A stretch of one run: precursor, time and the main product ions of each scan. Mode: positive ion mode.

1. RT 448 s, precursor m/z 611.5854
95.087 | 4 / 123.117 | 3 / 239.237 | 5 / 240.240 | 4 / 245.226 | 6 /
246.230 | 6 / 257.247 | 4 / 263.237 | 15 / 264.241 | 13 / 311.258 | 5 /
312.263 | 7 / 313.274 | 99 / 314.277 | 95 / 337.273 | 89 / 338.277 | 92 /
339.291 | 5 / 340.293 | 7 / 574.684 | 4 / 575.504 | 7 / 576.507 | 100 /
577.526 | 11 / 594.518 | 16

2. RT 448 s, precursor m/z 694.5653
263.238 | 4 / 313.274 | 14 / 314.276 | 10 / 337.274 | 12 / 338.277 | 10 /
397.296 | 20 / 421.295 | 38 / 575.505 | 100 / 576.503 | 10 / 579.538 | 5 /
694.563 | 92

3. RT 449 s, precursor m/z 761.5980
155.107 | 1 / 184.074 | 6 / 259.205 | 1 / 277.217 | 8 / 333.244 | 1 /
353.231 | 2 / 435.274 | 4 / 437.366 | 1 / 463.343 | 3 / 464.346 | 3 /
467.374 | 28 / 487.347 | 1 / 505.353 | 32 / 519.409 | 3 / 589.484 | 19 /
600.511 | 2 / 609.470 | 1 / 620.572 | 5 / 661.500 | 2 / 743.584 | 8 /
744.587 | 2 / 761.595 | 100

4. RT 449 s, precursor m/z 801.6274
184.073 | 9 / 185.076 | 2 / 277.217 | 1 / 303.232 | 1 / 313.274 | 1 /
317.249 | 1 / 435.326 | 1 / 453.336 | 2 / 467.376 | 1 / 471.346 | 1 /
507.405 | 3 / 519.370 | 1 / 521.405 | 1 / 527.373 | 4 / 545.384 | 16 /
563.400 | 1 / 589.484 | 3 / 615.503 | 1 / 629.511 | 1 / 765.606 | 2 /
783.614 | 19 / 801.635 | 100

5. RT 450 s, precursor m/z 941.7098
461.364 | 1 / 611.466 | 1 / 629.474 | 2 / 671.485 | 1 / 683.486 | 2 /
684.495 | 1 / 701.496 | 6 / 713.498 | 4 / 740.594 | 6 / 755.578 | 1 /
771.572 | 2 / 783.575 | 1 / 801.584 | 2 / 823.607 | 2 / 835.606 | 6 /
851.712 | 1 / 853.617 | 22 / 905.688 | 3 / 906.689 | 1 / 923.696 | 12 /
924.702 | 2 / 941.710 | 100

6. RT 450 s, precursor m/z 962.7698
261.221 | 12 / 277.216 | 13 / 339.289 | 15 / 489.357 | 16 / 493.389 | 36 /
527.372 | 12 / 529.388 | 22 / 533.420 | 27 / 545.385 | 28 / 599.503 | 38 /
611.467 | 22 / 615.498 | 41 / 779.619 | 13 / 793.635 | 40 / 809.630 | 19 /
811.646 | 17 / 875.714 | 20 / 877.729 | 56 / 893.724 | 61 / 926.745 | 16 /
944.756 | 16 / 962.766 | 100

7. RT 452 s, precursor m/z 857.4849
116.969 | 10 / 184.075 | 16 / 195.037 | 97 / 559.404 | 3 / 560.405 | 9 /
600.512 | 3 / 857.488 | 100

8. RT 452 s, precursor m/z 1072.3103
207.033 | 2 / 221.086 | 5 / 223.065 | 4 / 267.001 | 10 / 281.053 | 22 /
295.106 | 2 / 297.084 | 5 / 341.021 | 23 / 355.073 | 63 / 371.104 | 60 /
415.039 | 5 / 429.091 | 46 / 445.123 | 44 / 503.110 | 22 / 519.141 | 8 /
577.129 | 6 / 799.185 | 3 / 815.216 | 2 / 1021.244 | 3 / 1037.276 | 37 /
1068.906 | 2 / 1072.312 | 100

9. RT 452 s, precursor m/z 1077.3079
281.053 | 4 / 283.050 | 3 / 341.020 | 4 / 343.017 | 4 / 355.072 | 8 /
356.073 | 7 / 357.070 | 10 / 358.070 | 6 / 371.103 | 7 / 372.104 | 6 /
373.101 | 9 / 374.099 | 5 / 429.090 | 4 / 430.090 | 4 / 431.089 | 6 /
432.090 | 5 / 445.123 | 3 / 446.123 | 4 / 447.121 | 7 / 448.120 | 4 /
1042.271 | 19 / 1077.311 | 100

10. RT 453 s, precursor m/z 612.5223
313.275 | 6 / 314.278 | 10 / 315.281 | 7 / 337.274 | 4 / 338.279 | 7 /
339.280 | 7 / 507.444 | 5 / 576.512 | 6 / 577.512 | 100

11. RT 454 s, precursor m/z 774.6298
184.073 | 9 / 475.340 | 1 / 477.359 | 43 / 503.377 | 10 / 529.393 | 1 /
573.490 | 3 / 599.505 | 16 / 603.540 | 1 / 739.587 | 2 / 757.598 | 12 /
774.631 | 100

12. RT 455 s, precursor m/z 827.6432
277.218 | 1 / 435.327 | 1 / 453.334 | 2 / 471.348 | 1 / 493.394 | 2 /
527.375 | 3 / 529.393 | 1 / 533.420 | 3 / 545.385 | 14 / 547.413 | 2 /
563.412 | 1 / 615.498 | 3 / 626.588 | 1 / 629.613 | 1 / 647.618 | 2 /
703.513 | 1 / 750.586 | 1 / 781.639 | 1 / 784.617 | 1 / 791.626 | 2 /
809.629 | 25 / 827.649 | 100

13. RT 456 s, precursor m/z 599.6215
299.258 | 23 / 300.262 | 23 / 313.274 | 8 / 314.277 | 8 / 325.274 | 6 /
326.278 | 8 / 339.289 | 22 / 340.293 | 28 / 564.508 | 100 / 582.519 | 7

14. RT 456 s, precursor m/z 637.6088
263.237 | 6 / 264.241 | 5 / 265.253 | 3 / 337.274 | 57 / 338.278 | 59 /
339.290 | 61 / 340.294 | 64 / 528.487 | 4 / 600.616 | 4 / 601.520 | 6 /
602.523 | 100 / 603.565 | 9 / 620.533 | 27

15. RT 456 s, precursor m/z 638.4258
337.274 | 16 / 338.278 | 26 / 339.286 | 30 / 340.294 | 30 / 341.296 | 19 /
379.285 | 4 / 601.519 | 3 / 602.523 | 20 / 603.527 | 100 / 620.534 | 4 /
621.537 | 18

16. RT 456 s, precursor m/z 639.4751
337.273 | 6 / 338.277 | 15 / 339.283 | 22 / 340.291 | 24 / 341.296 | 21 /
342.276 | 4 / 342.297 | 8 / 379.284 | 4 / 380.288 | 6 / 562.491 | 5 /
602.522 | 6 / 603.525 | 17 / 604.530 | 100 / 622.540 | 15

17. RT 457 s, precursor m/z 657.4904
149.147 | 1 / 167.072 | 3 / 207.102 | 1 / 213.171 | 1 / 215.176 | 1 /
263.234 | 1 / 287.205 | 1 / 319.201 | 3 / 321.236 | 1 / 337.204 | 1 /
429.337 | 1 / 447.335 | 1 / 447.352 | 3 / 524.489 | 1 / 538.480 | 1 /
569.445 | 1 / 616.169 | 2 / 639.477 | 1 / 639.518 | 4 / 642.505 | 1 /
642.527 | 1 / 657.489 | 100

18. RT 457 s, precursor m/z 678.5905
245.226 | 3 / 263.236 | 7 / 264.240 | 7 / 265.245 | 3 / 379.284 | 55 /
380.288 | 100 / 381.291 | 80 / 382.303 | 3 / 599.505 | 5 / 600.506 | 10 /
601.511 | 74 / 643.525 | 5 / 661.531 | 57

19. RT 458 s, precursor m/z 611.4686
179.145 | 4 / 277.219 | 4 / 313.275 | 20 / 314.279 | 21 / 337.274 | 13 /
338.279 | 14 / 355.073 | 5 / 356.071 | 6 / 575.501 | 3 / 576.509 | 100 /
611.467 | 83

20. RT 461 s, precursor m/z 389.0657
116.969 | 36 / 134.979 | 5 / 195.037 | 100 / 371.055 | 17 / 389.067 | 5

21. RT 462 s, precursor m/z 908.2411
207.033 | 1 / 223.064 | 4 / 266.999 | 7 / 281.051 | 15 / 297.083 | 5 /
299.062 | 2 / 341.018 | 17 / 355.071 | 43 / 371.102 | 41 / 415.037 | 2 /
429.090 | 23 / 445.121 | 30 / 503.110 | 4 / 519.140 | 5 / 521.116 | 2 /
880.702 | 3 / 898.712 | 1 / 908.241 | 100

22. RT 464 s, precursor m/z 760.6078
184.074 | 12 / 313.275 | 2 / 337.273 | 2 / 435.310 | 2 / 437.329 | 2 /
461.327 | 9 / 463.343 | 20 / 487.342 | 25 / 504.373 | 3 / 575.505 | 12 /
590.485 | 2 / 601.519 | 47 / 602.526 | 5 / 627.538 | 2 / 725.577 | 5 /
742.612 | 3 / 743.583 | 21 / 760.608 | 100

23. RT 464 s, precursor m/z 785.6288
264.270 | 6 / 265.273 | 3 / 277.217 | 3 / 491.412 | 9 / 503.374 | 3 /
505.391 | 7 / 529.388 | 3 / 557.460 | 1 / 587.597 | 3 / 595.476 | 2 /
604.605 | 2 / 605.606 | 10 / 613.484 | 18 / 615.503 | 2 / 685.543 | 1 /
767.657 | 37 / 785.632 | 100

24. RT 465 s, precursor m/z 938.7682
313.275 | 3 / 453.358 | 2 / 467.374 | 16 / 489.358 | 3 / 491.374 | 5 /
507.369 | 6 / 573.488 | 3 / 575.504 | 13 / 577.515 | 3 / 589.483 | 6 /
591.499 | 6 / 597.488 | 3 / 613.483 | 7 / 629.479 | 2 / 631.493 | 2 /
745.600 | 3 / 851.712 | 4 / 853.729 | 17 / 869.722 | 12 / 887.727 | 2 /
920.755 | 7 / 938.763 | 100

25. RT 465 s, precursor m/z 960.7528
337.273 | 2 / 491.373 | 2 / 503.378 | 2 / 545.387 | 2 / 573.488 | 2 /
575.504 | 20 / 599.504 | 7 / 601.520 | 22 / 609.453 | 3 / 611.468 | 5 /
627.462 | 8 / 629.478 | 7 / 645.473 | 2 / 653.479 | 3 / 873.702 | 3 /
891.710 | 22 / 907.703 | 2 / 909.720 | 11 / 925.714 | 3 / 942.738 | 3 /
943.722 | 5 / 960.751 | 100

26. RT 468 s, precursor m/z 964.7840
277.214 | 3 / 339.290 | 4 / 489.357 | 3 / 491.375 | 7 / 493.389 | 19 /
507.369 | 6 / 533.418 | 3 / 547.473 | 7 / 597.488 | 4 / 599.504 | 4 /
601.520 | 16 / 613.483 | 9 / 615.500 | 8 / 617.515 | 8 / 629.478 | 3 /
631.492 | 3 / 771.616 | 5 / 877.732 | 5 / 879.745 | 22 / 895.740 | 15 /
946.775 | 9 / 964.778 | 100

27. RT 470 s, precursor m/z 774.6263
165.091 | 2 / 184.072 | 4 / 313.275 | 2 / 337.271 | 3 / 475.340 | 6 /
477.358 | 21 / 501.356 | 34 / 503.370 | 5 / 529.388 | 2 / 549.490 | 4 /
573.491 | 2 / 575.504 | 14 / 599.505 | 2 / 601.515 | 6 / 602.512 | 2 /
616.498 | 2 / 633.580 | 27 / 739.582 | 2 / 756.613 | 4 / 757.596 | 27 /
772.179 | 2 / 774.624 | 100

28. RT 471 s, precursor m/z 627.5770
327.253 | 31 / 328.257 | 33 / 353.269 | 39 / 354.272 | 49 / 355.285 | 30 /
356.288 | 36 / 381.300 | 22 / 382.304 | 40 / 383.316 | 11 / 384.319 | 17 /
409.332 | 22 / 410.335 | 43 / 521.459 | 16 / 522.461 | 100 / 549.487 | 3 /
550.492 | 47 / 610.514 | 4

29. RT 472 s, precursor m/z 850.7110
277.217 | 4 / 463.337 | 2 / 491.372 | 5 / 521.457 | 18 / 523.474 | 2 /
533.421 | 12 / 559.433 | 3 / 561.451 | 5 / 570.389 | 2 / 575.506 | 1 /
587.466 | 8 / 589.484 | 2 / 601.516 | 1 / 603.536 | 5 / 615.497 | 18 /
691.549 | 19 / 709.610 | 7 / 797.667 | 5 / 815.679 | 21 / 832.687 | 2 /
833.680 | 1 / 850.708 | 100

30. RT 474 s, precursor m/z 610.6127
236.236 | 4 / 239.236 | 4 / 252.268 | 4 / 260.234 | 4 / 262.252 | 7 /
263.243 | 8 / 264.267 | 21 / 264.284 | 4 / 282.278 | 6 / 311.257 | 9 /
313.274 | 53 / 337.275 | 66 / 338.274 | 4 / 339.287 | 5 / 340.284 | 6 /
355.071 | 8 / 575.504 | 100 / 593.521 | 6

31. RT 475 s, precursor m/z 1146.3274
221.084 | 4 / 223.063 | 2 / 266.999 | 6 / 281.052 | 15 / 295.104 | 2 /
297.083 | 3 / 341.019 | 16 / 355.071 | 45 / 371.102 | 46 / 415.037 | 4 /
429.090 | 42 / 445.121 | 37 / 503.108 | 16 / 519.140 | 8 / 577.128 | 4 /
651.146 | 3 / 741.200 | 2 / 889.227 | 3 / 1095.260 | 4 / 1111.293 | 39 /
1142.688 | 2 / 1146.329 | 100

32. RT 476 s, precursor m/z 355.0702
55.056 | 3 / 71.052 | 4 / 73.049 | 5 / 95.095 | 4 / 123.131 | 3 /
178.969 | 2 / 239.234 | 13 / 250.970 | 5 / 250.988 | 7 / 267.001 | 51 /
285.012 | 3 / 355.072 | 100

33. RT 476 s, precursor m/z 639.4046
265.252 | 3 / 339.291 | 86 / 340.294 | 81 / 603.536 | 16 / 604.539 | 100 /
622.549 | 11

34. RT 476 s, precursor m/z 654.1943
245.228 | 4 / 263.236 | 11 / 264.240 | 11 / 339.287 | 6 / 340.294 | 5 /
355.284 | 76 / 356.288 | 82 / 357.291 | 5 / 379.284 | 70 / 380.288 | 100 /
381.297 | 9 / 382.303 | 7 / 407.314 | 29 / 408.319 | 57 / 409.326 | 4 /
547.474 | 9 / 548.476 | 72 / 549.478 | 6 / 575.500 | 5 / 576.507 | 86 /
577.507 | 9 / 636.527 | 4

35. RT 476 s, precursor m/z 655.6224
263.237 | 9 / 264.241 | 13 / 265.245 | 8 / 355.285 | 33 / 356.288 | 69 /
357.291 | 88 / 358.295 | 48 / 379.284 | 21 / 380.288 | 73 / 381.291 | 94 /
382.293 | 69 / 407.317 | 6 / 408.320 | 27 / 409.323 | 45 / 410.325 | 33 /
548.476 | 11 / 549.477 | 21 / 550.482 | 75 / 576.508 | 13 / 577.511 | 19 /
578.512 | 100 / 638.540 | 6

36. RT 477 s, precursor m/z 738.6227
437.325 | 8 / 438.329 | 10 / 439.307 | 34 / 439.337 | 29 / 465.329 | 38 /
465.357 | 45 / 467.375 | 16 / 479.374 | 6 / 493.389 | 20 / 523.472 | 3 /
549.490 | 24 / 577.519 | 100 / 604.533 | 6 / 605.543 | 21 / 721.603 | 3

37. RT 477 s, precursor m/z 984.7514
299.201 | 2 / 317.211 | 2 / 337.275 | 5 / 569.384 | 1 / 575.504 | 2 /
599.504 | 47 / 601.520 | 3 / 635.466 | 2 / 653.477 | 12 / 849.627 | 1 /
861.698 | 3 / 873.696 | 4 / 915.704 | 8 / 933.720 | 6 / 949.715 | 2 /
966.739 | 2 / 967.725 | 2 / 984.753 | 100

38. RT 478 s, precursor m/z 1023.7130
577.521 | 4 / 578.523 | 5 / 599.508 | 3 / 604.537 | 3 / 605.542 | 3 /
606.555 | 2 / 623.500 | 2 / 738.544 | 2 / 739.547 | 10 / 785.548 | 4 /
791.579 | 45 / 799.568 | 4 / 805.596 | 42 / 833.618 | 4 / 834.599 | 2 /
847.644 | 4 / 851.610 | 2 / 863.606 | 3 / 905.653 | 5 / 919.663 | 2 /
970.742 | 2 / 1023.718 | 100

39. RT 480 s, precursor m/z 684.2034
73.049 | 1 / 147.065 | 2 / 207.032 | 4 / 221.084 | 8 / 247.241 | 1 /
263.238 | 2 / 265.258 | 2 / 266.999 | 4 / 281.050 | 5 / 295.105 | 2 /
324.988 | 2 / 341.019 | 30 / 355.070 | 17 / 379.285 | 7 / 381.301 | 10 /
400.984 | 4 / 407.315 | 4 / 429.090 | 40 / 489.058 | 2 / 573.492 | 4 /
601.518 | 7 / 684.205 | 100

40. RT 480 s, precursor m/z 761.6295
184.073 | 4 / 259.207 | 2 / 277.217 | 18 / 467.411 | 54 / 477.360 | 3 /
479.365 | 2 / 505.390 | 40 / 533.423 | 12 / 561.454 | 15 / 571.477 | 2 /
589.484 | 41 / 603.534 | 3 / 617.518 | 3 / 637.503 | 2 / 743.623 | 13 /
761.630 | 100

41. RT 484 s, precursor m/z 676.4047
135.117 | 20 / 137.129 | 13 / 263.239 | 26 / 337.274 | 84 / 339.289 | 37 /
365.304 | 15 / 367.322 | 100 / 379.287 | 89 / 381.302 | 15 / 383.312 | 15 /
389.304 | 15 / 409.333 | 40 / 493.417 | 19 / 616.169 | 23 / 616.186 | 85 /
616.206 | 34 / 629.534 | 29 / 629.557 | 31 / 629.581 | 29 / 641.557 | 46 /
659.536 | 24 / 659.558 | 68

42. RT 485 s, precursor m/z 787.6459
184.074 | 5 / 277.217 | 6 / 477.393 | 1 / 491.375 | 1 / 493.427 | 18 /
503.375 | 2 / 505.390 | 10 / 507.401 | 2 / 530.392 | 1 / 531.406 | 9 /
533.421 | 3 / 559.441 | 2 / 559.467 | 1 / 561.453 | 1 / 577.521 | 2 /
587.467 | 5 / 589.484 | 5 / 597.489 | 1 / 615.499 | 19 / 647.521 | 1 /
769.632 | 13 / 787.645 | 100

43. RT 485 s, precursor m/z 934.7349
311.258 | 2 / 465.358 | 7 / 477.359 | 4 / 491.374 | 9 / 503.374 | 7 /
505.389 | 1 / 511.364 | 1 / 517.390 | 2 / 523.472 | 2 / 529.389 | 1 /
537.381 | 3 / 547.473 | 1 / 549.489 | 14 / 573.488 | 21 / 575.504 | 6 /
627.464 | 2 / 823.682 | 2 / 865.692 | 3 / 883.704 | 2 / 916.718 | 1 /
931.775 | 2 / 934.736 | 100

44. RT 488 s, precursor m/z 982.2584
207.032 | 1 / 223.064 | 2 / 267.000 | 5 / 281.052 | 10 / 297.082 | 3 /
299.062 | 1 / 341.018 | 12 / 355.070 | 35 / 371.101 | 34 / 415.034 | 2 /
429.090 | 17 / 445.121 | 21 / 503.110 | 4 / 519.139 | 4 / 806.598 | 1 /
982.260 | 100

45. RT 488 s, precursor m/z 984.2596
267.000 | 3 / 281.051 | 7 / 282.052 | 3 / 297.083 | 2 / 341.019 | 7 /
342.019 | 3 / 343.016 | 3 / 355.069 | 21 / 356.070 | 9 / 357.068 | 10 /
371.100 | 18 / 372.103 | 8 / 373.100 | 10 / 429.091 | 7 / 430.089 | 4 /
431.088 | 5 / 445.120 | 9 / 446.122 | 6 / 447.118 | 8 / 505.107 | 2 /
521.136 | 2 / 984.260 | 100

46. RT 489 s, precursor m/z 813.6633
184.073 | 2 / 257.213 | 1 / 277.216 | 4 / 385.348 | 1 / 411.313 | 1 /
475.380 | 1 / 517.425 | 1 / 519.442 | 14 / 521.438 | 1 / 531.403 | 2 /
533.421 | 9 / 539.444 | 2 / 557.456 | 2 / 595.473 | 3 / 613.483 | 28 /
615.497 | 2 / 631.498 | 1 / 673.539 | 1 / 689.536 | 1 / 713.576 | 2 /
795.652 | 22 / 813.663 | 100

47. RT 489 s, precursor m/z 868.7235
211.205 | 1 / 227.127 | 2 / 239.237 | 1 / 277.217 | 4 / 293.211 | 2 /
437.328 | 1 / 439.341 | 1 / 465.361 | 2 / 467.372 | 2 / 477.356 | 3 /
505.389 | 3 / 523.472 | 27 / 561.451 | 19 / 577.447 | 3 / 589.483 | 18 /
605.478 | 3 / 693.567 | 25 / 817.691 | 9 / 833.683 | 1 / 850.700 | 2 /
865.974 | 1 / 868.722 | 100

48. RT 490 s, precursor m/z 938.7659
275.200 | 3 / 313.275 | 2 / 467.373 | 4 / 491.375 | 2 / 493.389 | 4 /
517.388 | 2 / 575.504 | 2 / 577.519 | 24 / 578.523 | 4 / 579.526 | 4 /
587.466 | 5 / 605.477 | 3 / 613.481 | 5 / 629.480 | 2 / 631.493 | 4 /
851.712 | 2 / 853.729 | 3 / 869.723 | 19 / 887.732 | 3 / 903.723 | 2 /
920.743 | 7 / 938.762 | 100

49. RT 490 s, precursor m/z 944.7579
277.217 | 3 / 337.274 | 3 / 489.358 | 5 / 491.374 | 10 / 515.410 | 4 /
529.389 | 4 / 599.505 | 40 / 601.518 | 3 / 613.484 | 44 / 615.499 | 3 /
629.480 | 10 / 645.473 | 4 / 647.489 | 4 / 769.600 | 18 / 779.621 | 6 /
875.716 | 9 / 891.710 | 3 / 893.726 | 26 / 909.719 | 7 / 927.726 | 4 /
941.752 | 3 / 944.757 | 100

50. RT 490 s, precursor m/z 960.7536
263.237 | 5 / 337.275 | 9 / 461.361 | 5 / 491.374 | 34 / 503.374 | 32 /
517.389 | 13 / 529.389 | 6 / 537.379 | 7 / 545.384 | 4 / 551.393 | 6 /
563.394 | 5 / 575.504 | 33 / 599.504 | 50 / 601.518 | 6 / 629.478 | 4 /
653.478 | 5 / 663.483 | 5 / 783.614 | 4 / 891.709 | 7 / 909.718 | 5 /
957.697 | 5 / 960.751 | 100

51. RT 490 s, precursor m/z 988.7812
337.274 | 2 / 339.289 | 3 / 491.372 | 1 / 575.505 | 7 / 577.518 | 3 /
599.504 | 2 / 601.519 | 15 / 602.522 | 12 / 603.531 | 27 / 637.482 | 1 /
653.480 | 2 / 654.479 | 1 / 655.493 | 8 / 657.506 | 6 / 681.510 | 2 /
865.728 | 3 / 877.727 | 6 / 919.736 | 17 / 935.734 | 2 / 937.748 | 10 /
953.746 | 3 / 988.779 | 100

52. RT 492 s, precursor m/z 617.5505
250.253 | 8 / 251.258 | 5 / 262.253 | 100 / 263.257 | 78 / 264.269 | 6 /
265.271 | 4 / 280.264 | 13 / 281.268 | 11 / 587.594 | 7 / 599.594 | 33

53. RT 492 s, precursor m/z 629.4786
239.237 | 4 / 240.241 | 4 / 293.213 | 14 / 355.286 | 84 / 356.290 | 100 /
383.317 | 22 / 384.321 | 35 / 411.348 | 15 / 412.351 | 27 / 439.379 | 8 /
440.383 | 19 / 496.444 | 5 / 523.473 | 9 / 524.477 | 51 / 551.505 | 4 /
552.508 | 45

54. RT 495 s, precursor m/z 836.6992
277.215 | 2 / 293.212 | 3 / 477.358 | 2 / 507.439 | 16 / 509.459 | 6 /
519.406 | 4 / 533.419 | 2 / 559.438 | 2 / 563.433 | 4 / 575.498 | 4 /
577.447 | 7 / 591.462 | 6 / 601.515 | 6 / 602.520 | 2 / 605.481 | 3 /
615.500 | 5 / 783.656 | 4 / 785.665 | 8 / 801.665 | 11 / 818.678 | 3 /
819.691 | 3 / 836.690 | 100

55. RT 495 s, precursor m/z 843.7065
184.075 | 1 / 277.217 | 9 / 351.254 | 2 / 491.376 | 1 / 543.405 | 1 /
544.409 | 1 / 545.419 | 1 / 546.424 | 2 / 549.489 | 22 / 551.505 | 1 /
561.452 | 18 / 563.469 | 2 / 577.517 | 1 / 587.467 | 21 / 589.483 | 16 /
599.508 | 2 / 615.498 | 28 / 719.584 | 3 / 729.600 | 2 / 825.697 | 13 /
826.663 | 3 / 843.707 | 100

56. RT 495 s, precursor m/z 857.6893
293.212 | 13 / 546.462 | 2 / 547.472 | 25 / 560.440 | 2 / 575.432 | 3 /
577.446 | 29 / 601.450 | 3 / 603.463 | 3 / 629.479 | 55 / 631.497 | 2 /
739.548 | 3 / 785.562 | 2 / 822.671 | 2 / 839.678 | 19 / 840.679 | 4 /
857.695 | 100

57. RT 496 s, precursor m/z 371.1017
73.051 | 10 / 116.969 | 56 / 118.985 | 3 / 134.979 | 4 / 184.855 | 5 /
192.900 | 3 / 195.036 | 100 / 248.997 | 3 / 250.969 | 8 / 252.956 | 4 /
265.020 | 4 / 267.000 | 40 / 268.951 | 10 / 281.050 | 8 / 285.012 | 4 /
295.007 | 7 / 310.997 | 11 / 329.009 | 20 / 353.046 | 6 / 355.070 | 43 /
371.104 | 17

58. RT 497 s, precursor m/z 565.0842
116.969 | 5 / 195.036 | 38 / 268.952 | 4 / 310.996 | 8 / 329.007 | 16 /
353.043 | 4 / 371.055 | 100 / 565.082 | 6

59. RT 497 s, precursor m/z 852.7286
277.217 | 4 / 439.345 | 2 / 467.372 | 3 / 479.375 | 2 / 507.403 | 2 /
519.444 | 2 / 520.445 | 3 / 521.448 | 4 / 523.471 | 25 / 561.449 | 21 /
570.391 | 2 / 589.481 | 19 / 600.512 | 2 / 601.517 | 8 / 602.524 | 3 /
617.508 | 3 / 693.567 | 9 / 799.683 | 4 / 801.687 | 6 / 817.689 | 17 /
834.709 | 2 / 852.720 | 100

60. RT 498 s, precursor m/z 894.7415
184.074 | 2 / 277.217 | 3 / 439.342 | 2 / 463.344 | 2 / 465.359 | 2 /
467.372 | 2 / 491.372 | 3 / 493.389 | 3 / 549.488 | 30 / 561.450 | 8 /
587.468 | 11 / 589.483 | 8 / 603.463 | 3 / 614.488 | 2 / 615.498 | 11 /
631.493 | 2 / 719.584 | 11 / 825.697 | 2 / 843.709 | 12 / 859.705 | 3 /
876.717 | 4 / 894.736 | 100

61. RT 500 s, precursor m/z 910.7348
293.211 | 3 / 294.215 | 1 / 439.342 | 4 / 465.357 | 4 / 467.375 | 3 /
477.358 | 1 / 479.375 | 1 / 493.389 | 4 / 505.389 | 1 / 511.364 | 1 /
539.396 | 2 / 549.488 | 15 / 551.503 | 1 / 553.409 | 1 / 599.502 | 3 /
600.508 | 6 / 628.470 | 1 / 629.478 | 8 / 630.482 | 16 / 784.628 | 1 /
892.714 | 7 / 910.731 | 100

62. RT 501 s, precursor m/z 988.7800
327.232 | 1 / 337.274 | 2 / 339.288 | 2 / 345.242 | 2 / 575.503 | 19 /
577.518 | 4 / 601.518 | 11 / 602.522 | 6 / 603.533 | 25 / 639.495 | 2 /
653.481 | 1 / 655.494 | 4 / 657.506 | 7 / 663.498 | 2 / 681.509 | 8 /
865.726 | 4 / 877.727 | 5 / 919.736 | 16 / 935.734 | 1 / 937.748 | 14 /
953.746 | 3 / 988.781 | 100

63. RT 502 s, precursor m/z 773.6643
163.150 | 1 / 243.212 | 4 / 257.212 | 1 / 261.222 | 16 / 313.276 | 2 /
317.248 | 4 / 443.391 | 1 / 489.395 | 1 / 490.363 | 1 / 491.373 | 3 /
493.393 | 2 / 495.443 | 28 / 517.427 | 26 / 545.458 | 11 / 551.507 | 3 /
573.489 | 20 / 577.520 | 1 / 601.522 | 3 / 755.656 | 14 / 773.658 | 100

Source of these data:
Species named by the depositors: Homo sapiens/Rattus norvegicus
Method: QTOF positive mode
Project: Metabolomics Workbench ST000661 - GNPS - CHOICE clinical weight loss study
